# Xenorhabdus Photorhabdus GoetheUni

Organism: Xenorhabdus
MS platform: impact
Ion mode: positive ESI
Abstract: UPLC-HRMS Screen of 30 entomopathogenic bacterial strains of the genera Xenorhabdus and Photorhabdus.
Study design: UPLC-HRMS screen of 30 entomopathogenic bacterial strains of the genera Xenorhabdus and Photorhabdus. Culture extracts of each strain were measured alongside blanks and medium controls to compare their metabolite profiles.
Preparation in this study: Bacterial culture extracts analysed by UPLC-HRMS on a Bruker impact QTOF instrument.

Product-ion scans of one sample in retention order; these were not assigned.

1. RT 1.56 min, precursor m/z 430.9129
95.083;19, 99.115;10, 114.979;12, 116.073;16, 117.065;12, 127.151;19, 133.100;10, 134.029;11, 137.988;10, 142.946;14, 149.023;100, 149.134;10, 164.929;11, 166.054;12, 189.982;11, 201.127;11, 212.026;14, 229.983;10, 236.284;10, 243.128;11, 256.171;13, 267.132;14, 274.858;12, 290.134;10, 293.059;16, 297.001;13, 307.136;11, 310.165;17, 315.010;13, 318.971;13, 325.893;10, 329.170;17, 337.142;10, 358.116;13, 373.221;11, 428.252;11

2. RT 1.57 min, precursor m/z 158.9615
96.043;13, 97.965;19, 98.983;16, 101.039;28, 102.045;16, 103.051;46, 104.049;15, 105.041;18, 106.064;26, 108.078;20, 108.959;9, 114.088;19, 115.052;48, 116.047;15, 116.975;28, 117.066;19, 118.064;22, 121.061;16, 122.057;21, 126.941;10, 126.967;17, 129.018;20, 129.055;24, 130.065;100, 130.127;11, 131.066;46, 133.063;20, 135.944;23, 144.053;21, 144.080;21, 145.046;5, 145.064;20, 154.128;9, 155.054;23, 157.072;15

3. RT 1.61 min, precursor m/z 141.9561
95.036;28, 95.973;14, 97.038;38, 98.093;21, 98.946;29, 98.959;19, 100.942;60, 100.967;12, 102.043;21, 103.051;15, 110.111;11, 111.052;19, 113.028;21, 113.963;27, 114.043;19, 115.053;100, 115.102;5, 115.978;30, 117.054;87, 118.062;23, 118.939;38, 120.044;38, 120.918;9, 126.965;39, 127.940;25, 128.048;52, 128.934;40, 129.053;23, 136.952;25

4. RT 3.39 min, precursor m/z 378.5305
98.093;24, 98.972;24, 110.071;100, 112.113;24, 116.070;57, 129.065;33, 133.068;26, 136.072;88, 138.065;20, 139.085;30, 147.117;22, 160.111;23, 161.119;23, 167.082;58, 168.080;24, 168.926;28, 181.096;39, 185.089;23, 195.080;25, 196.145;21, 202.107;22, 209.135;25, 220.089;31, 233.131;36, 259.088;21, 261.137;27, 263.147;22, 280.136;22, 283.171;21, 284.029;27, 288.816;27, 291.028;32, 328.151;24, 340.656;31, 363.204;24, 364.223;21

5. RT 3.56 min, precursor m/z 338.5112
96.079;5, 103.053;3, 104.051;7, 110.070;100, 111.073;9, 114.090;5, 120.079;16, 122.070;3, 129.063;5, 129.101;34, 130.085;9, 138.064;4, 147.111;18, 155.093;7, 175.105;4, 182.107;4, 184.106;4, 226.128;6, 226.155;3, 231.124;5, 240.128;3, 241.125;4, 244.165;29, 245.169;4, 248.150;5, 266.160;5, 274.154;12, 313.186;5

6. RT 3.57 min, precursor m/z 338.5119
104.051;19, 110.070;73, 115.086;8, 120.080;10, 129.100;37, 130.085;14, 147.111;31, 184.108;10, 198.104;9, 203.115;6, 217.133;20, 226.129;31, 226.155;13, 227.140;6, 240.126;27, 244.129;7, 244.166;100, 245.129;10, 245.151;10, 245.168;15, 247.136;7, 248.152;6, 250.130;12, 264.129;6, 266.161;14, 274.151;16, 288.154;7, 298.154;17, 312.153;26, 313.189;6, 320.164;6, 323.183;8, 332.842;8

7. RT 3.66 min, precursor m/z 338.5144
96.079;4, 101.105;4, 102.054;5, 104.051;5, 110.069;100, 110.095;3, 111.072;5, 116.070;4, 120.079;15, 122.095;3, 129.101;22, 130.084;15, 136.074;4, 147.111;17, 181.134;8, 203.116;4, 217.133;6, 226.126;7, 226.155;5, 240.130;4, 244.167;25, 245.170;3, 248.149;4, 249.134;4, 266.160;8, 274.153;7, 313.188;4

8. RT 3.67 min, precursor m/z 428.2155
101.069;4, 104.051;3, 183.148;4, 199.107;5, 217.119;26, 269.107;6, 296.162;8, 302.145;5, 314.171;18, 314.832;7, 315.169;4, 316.143;4, 323.829;5, 324.655;6, 356.180;8, 363.179;4, 366.174;6, 380.171;37, 380.674;15, 381.172;4, 397.166;3, 406.879;3, 422.214;100, 422.881;22, 423.216;8, 428.217;9

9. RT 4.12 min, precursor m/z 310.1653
104.051;100, 106.048;5, 110.070;4, 116.070;5, 120.080;18, 129.101;19, 130.048;4, 130.086;10, 147.112;23, 165.066;4, 181.076;14, 209.128;5, 217.133;28, 218.137;5, 226.156;10, 227.158;3, 244.165;88, 245.129;14, 245.168;13, 251.122;5, 279.114;4, 286.165;6, 300.171;4, 310.165;3

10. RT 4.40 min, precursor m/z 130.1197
98.057;76, 103.048;100, 103.952;30, 118.905;98

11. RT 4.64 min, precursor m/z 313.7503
114.090;88, 115.093;6, 142.085;100, 143.088;7, 150.129;7, 171.149;8, 185.164;23, 188.175;31, 196.133;11, 213.159;53, 214.162;6, 220.168;10, 227.175;9, 301.259;15, 313.751;25

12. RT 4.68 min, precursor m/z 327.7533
109.099;6, 110.070;10, 114.090;94, 115.092;10, 116.069;52, 120.079;7, 126.089;5, 129.101;7, 132.101;7, 139.086;23, 142.085;100, 143.090;10, 151.086;16, 157.136;6, 169.134;9, 171.149;21, 185.165;22, 188.175;5, 196.132;5, 199.144;6, 199.180;12, 204.171;22, 213.161;27, 217.137;9, 227.175;28, 229.154;5, 230.196;9, 237.132;5, 244.130;9, 245.133;6, 312.228;13, 315.250;35, 316.249;7, 317.257;7, 326.246;9, 327.755;12
